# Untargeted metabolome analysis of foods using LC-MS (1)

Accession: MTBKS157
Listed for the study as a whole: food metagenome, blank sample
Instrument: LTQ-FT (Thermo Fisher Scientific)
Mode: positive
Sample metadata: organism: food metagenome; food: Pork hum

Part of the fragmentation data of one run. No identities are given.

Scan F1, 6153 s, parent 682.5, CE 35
mass|height
277.1|12
295.3|13
317.3|25
318.2|21
331.4|13
333.4|44
349.3|21
351.2|19
353.4|14
371.4|17
373.3|50
389.4|100
390.2|18
405.1|39
430.7|18
432.1|12
445.4|27
511.8|26
545.7|19
555.5|14
571.4|18
583.5|19
585.5|61
595.4|13
597.1|27
597.8|52
598.4|20
611.2|16
616.2|18
628.1|13
628.7|13
629.6|14
630.3|18
634.6|13
647.6|64
665.5|83

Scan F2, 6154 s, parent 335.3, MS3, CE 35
mass|height
221.0|25
317.5|100

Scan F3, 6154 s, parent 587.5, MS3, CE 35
mass|height
301.4|5
319.2|21
473.4|100
530.7|36
569.5|51

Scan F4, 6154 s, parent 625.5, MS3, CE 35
mass|height
229.6|4
325.3|3
355.6|3
357.3|3
371.5|3
373.3|100
391.1|35
414.1|10

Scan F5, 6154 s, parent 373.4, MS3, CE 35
mass|height
120.9|100

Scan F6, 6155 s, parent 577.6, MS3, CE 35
mass|height
177.4|7
211.4|12
252.8|3
265.4|6
307.3|5
323.2|7
325.3|100
343.2|6
377.6|3
409.5|13
423.5|4
437.3|6
561.7|36

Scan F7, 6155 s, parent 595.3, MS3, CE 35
mass|height
274.3|100
577.5|85
595.0|22

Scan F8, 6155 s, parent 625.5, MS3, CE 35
mass|height
295.3|2
371.5|4
373.4|100
391.1|32
414.0|5

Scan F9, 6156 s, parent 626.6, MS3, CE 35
mass|height
193.9|4
371.1|31
373.2|100
374.3|66
390.5|14
391.3|8
392.3|18

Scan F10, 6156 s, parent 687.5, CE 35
mass|height
318.3|2
319.3|5
333.2|2
335.4|100
336.2|6
353.3|16
374.2|3
375.5|17
391.4|89
392.5|13
409.4|16
516.6|2
529.8|4
547.5|62
548.4|6
555.9|2
559.6|9
560.8|10
561.5|9
562.5|5
563.3|4
569.7|5
571.4|2
573.5|62
574.6|5
575.6|8
576.8|2
577.6|14
587.5|77
588.6|5
601.5|5
603.5|14
641.5|3
668.6|5
669.7|30
670.7|4

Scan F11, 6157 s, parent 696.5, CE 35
mass|height
227.1|3
269.1|3
271.1|13
335.3|5
336.6|4
413.6|3
437.4|3
459.0|4
472.6|6
488.8|4
489.5|28
490.4|10
501.4|3
507.5|5
511.4|10
512.5|6
514.9|3
515.6|3
516.6|9
518.4|3
519.6|3
528.9|11
529.5|65
530.5|71
532.4|3
547.6|4
593.5|4
594.6|4
601.9|3
611.6|43
612.5|70
629.5|61
630.7|100
648.4|11
678.3|6
679.6|16

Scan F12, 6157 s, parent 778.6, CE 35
mass|height
415.5|3
468.1|3
501.6|2
517.6|2
538.3|6
545.6|2
597.3|2
629.4|5
704.7|5
719.5|3
760.4|100
762.0|2
